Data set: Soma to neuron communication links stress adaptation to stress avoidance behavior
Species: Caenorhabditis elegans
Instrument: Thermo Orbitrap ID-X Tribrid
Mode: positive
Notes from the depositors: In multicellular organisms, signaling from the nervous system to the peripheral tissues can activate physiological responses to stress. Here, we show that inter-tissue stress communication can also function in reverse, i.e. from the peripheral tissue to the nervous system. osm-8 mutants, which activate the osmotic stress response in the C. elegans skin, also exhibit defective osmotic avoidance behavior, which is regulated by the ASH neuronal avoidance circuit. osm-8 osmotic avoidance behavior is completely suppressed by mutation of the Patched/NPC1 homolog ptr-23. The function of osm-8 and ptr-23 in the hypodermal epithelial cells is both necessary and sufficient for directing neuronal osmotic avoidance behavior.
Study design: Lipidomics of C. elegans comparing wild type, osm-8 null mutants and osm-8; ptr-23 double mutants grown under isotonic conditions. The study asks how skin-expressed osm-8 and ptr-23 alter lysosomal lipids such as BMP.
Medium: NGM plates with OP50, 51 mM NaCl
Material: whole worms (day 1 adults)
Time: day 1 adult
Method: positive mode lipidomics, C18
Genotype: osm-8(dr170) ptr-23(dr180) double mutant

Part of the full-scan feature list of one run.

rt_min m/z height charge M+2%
17.35 712.645 1.9e6 1 -
17.35 1411.287 7.1e5 1 -
17.35 798.754 6.9e5 1 -
17.35 525.561 6.5e5 1 -
17.35 753.671 5.2e5 - -
17.35 770.722 4.8e5 1 -
17.35 489.539 4.8e5 - -
17.35 782.723 3.3e5 - -
17.35 756.708 3.2e5 1 -
17.35 717.601 2.5e5 - -
17.35 913.742 1.6e5 1 -
17.38 836.658 1.1e6 1 15
17.38 770.606 3.7e5 1 -
17.38 826.634 2.4e5 - -
17.38 452.249 1.6e5 - -
17.40 796.665 1.6e6 1 17
17.40 859.734 9.9e5 1 -
17.40 770.629 8.9e5 1 -
17.40 692.582 2.6e5 - -
17.40 570.443 2.4e5 - -
17.43 626.572 8.4e5 1 -
17.43 768.588 2.9e5 - -
17.43 521.529 2.6e5 - -
17.43 631.527 2.0e5 - -
17.45 539.540 1.7e6 1 -
17.45 584.598 6.3e5 - -
17.45 437.346 5.4e5 1 -
17.45 853.677 4.5e5 1 21
17.45 704.582 4.2e5 1 -
17.45 804.648 3.9e5 - -
17.45 561.522 3.2e5 - -
17.45 828.692 2.8e5 - -
17.45 732.614 2.3e5 1 -
17.48 756.671 3.1e5 - -
17.48 654.567 2.6e5 - -
17.48 822.598 2.2e5 - -
17.48 449.338 1.8e5 - -
17.50 638.572 1.5e6 1 9
17.50 643.527 4.8e5 1 -
17.50 762.601 4.8e5 - -
